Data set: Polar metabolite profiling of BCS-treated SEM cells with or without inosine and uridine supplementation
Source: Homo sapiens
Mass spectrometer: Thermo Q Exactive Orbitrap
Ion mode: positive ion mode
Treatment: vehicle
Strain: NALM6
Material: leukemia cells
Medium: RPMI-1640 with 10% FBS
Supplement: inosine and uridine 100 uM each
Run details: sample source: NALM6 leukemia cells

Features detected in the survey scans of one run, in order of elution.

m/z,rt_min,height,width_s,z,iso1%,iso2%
757.087,9.29,4.7e5,15,-,-,-
306.082,9.29,3.2e5,17,-,-,-
144.029,9.29,1.9e5,42,-,-,-
197.045,9.29,1.8e5,29,-,-,-
159.029,9.29,1.5e5,32,-,-,-
167.034,9.29,1.4e5,21,-,-,-
441.116,9.29,1.2e5,13,-,-,-
172.060,9.29,1.2e5,28,-,-,-
156.029,9.30,8.4e5,27,-,-,-
215.055,9.30,5.0e5,16,-,-,-
245.065,9.30,4.0e5,31,-,-,-
348.069,9.30,3.9e5,25,-,-,-
234.060,9.30,3.9e5,21,-,-,-
381.042,9.30,3.6e5,21,-,-,-
451.119,9.30,3.5e5,17,-,-,-
336.326,9.30,2.7e5,199,-,-,-
193.034,9.30,2.4e5,12,-,-,-
218.066,9.30,2.3e5,27,-,-,-
380.099,9.30,2.1e5,35,-,-,-
293.080,9.30,1.8e5,9,-,-,-
197.056,9.30,1.6e5,14,-,-,-
293.115,9.30,1.6e5,15,-,-,-
189.051,9.30,1.5e5,22,-,-,-
361.076,9.30,1.5e5,15,-,-,-
124.039,9.30,1.4e5,45,-,-,-
744.589,9.30,1.4e5,39,-,-,-
111.008,9.30,1.3e5,15,-,-,-
126.019,9.30,1.2e5,15,-,-,-
129.018,9.32,8.0e5,25,-,-,-
175.024,9.32,5.4e5,12,-,-,-
215.016,9.32,4.9e5,16,-,-,-
249.045,9.32,4.5e5,13,-,-,-
211.045,9.32,3.3e5,15,-,-,-
187.071,9.32,3.3e5,13,-,-,-
249.000,9.32,3.1e5,14,-,-,-
412.089,9.32,2.8e5,32,-,-,-
194.085,9.32,2.1e5,193,-,-,-
291.069,9.32,1.8e5,23,-,-,-
426.124,9.32,1.8e5,45,-,-,-
417.044,9.32,1.6e5,31,-,-,-
166.081,9.32,1.4e5,12,-,-,-
308.069,9.32,1.2e5,21,-,-,-
132.029,9.34,5.5e5,15,-,-,-
184.005,9.34,5.0e5,13,-,-,-
235.092,9.34,4.7e5,21,-,-,-
255.008,9.34,1.8e5,35,-,-,-
110.027,9.34,1.6e5,15,-,-,-
118.050,9.34,1.2e5,8,-,-,-
350.071,9.36,8.3e5,28,-,-,-
128.034,9.36,7.2e5,29,-,-,-
263.076,9.36,6.7e5,36,-,-,-
146.045,9.36,6.1e5,22,-,-,-
157.013,9.36,5.1e5,16,-,-,-
451.049,9.36,4.1e5,15,-,-,-
164.055,9.36,3.8e5,17,-,-,-
433.039,9.36,3.8e5,13,-,-,-
113.023,9.36,2.7e5,22,-,-,-
371.036,9.36,2.7e5,14,-,-,-
375.090,9.36,2.6e5,42,-,-,-
212.164,9.36,2.5e5,219,-,-,-
125.076,9.36,2.0e5,31,-,-,-
284.097,9.36,1.8e5,7,-,-,-
391.048,9.36,1.8e5,12,-,-,-
161.128,9.36,1.6e5,24,-,-,-
193.159,9.36,1.6e5,122,-,-,-
128.143,9.36,1.4e5,7,-,-,-
140.034,9.36,1.2e5,85,-,-,-
396.113,9.36,1.0e5,7,-,-,-
208.045,9.38,6.2e5,27,-,-,-
215.066,9.38,3.5e5,21,-,-,-
721.506,9.38,2.8e5,192,-,-,-
425.053,9.38,2.3e5,10,-,-,-
718.573,9.38,2.1e5,58,-,-,-
377.166,9.38,2.1e5,69,-,-,-
244.045,9.38,2.0e5,22,-,-,-
444.134,9.38,1.8e5,62,-,-,-
332.045,9.38,1.2e5,20,-,-,-
232.081,9.40,9.2e5,28,-,-,-
276.071,9.40,8.1e5,20,-,-,-
303.082,9.40,7.7e5,7,-,-,-
260.076,9.40,6.7e5,30,-,-,-
304.066,9.40,6.7e5,16,-,-,-
385.061,9.40,6.6e5,7,-,-,-
339.103,9.40,6.2e5,6,-,-,-
206.066,9.40,6.2e5,24,-,-,-
164.103,9.40,6.0e5,10,-,-,-
277.103,9.40,5.4e5,8,-,-,-
295.113,9.40,5.3e5,9,-,-,-
446.094,9.40,5.1e5,18,-,-,-
258.060,9.40,3.2e5,33,-,-,-
216.050,9.40,3.2e5,21,-,-,-
288.071,9.40,3.2e5,15,-,-,-
472.129,9.40,3.1e5,53,-,-,-
368.082,9.40,3.1e5,38,-,-,-
405.113,9.40,2.6e5,13,-,-,-
190.071,9.40,2.4e5,48,-,-,-
247.092,9.40,2.3e5,17,-,-,-
427.087,9.40,2.3e5,18,-,-,-
386.092,9.40,2.1e5,22,-,-,-
354.336,9.40,2.0e5,130,-,-,-
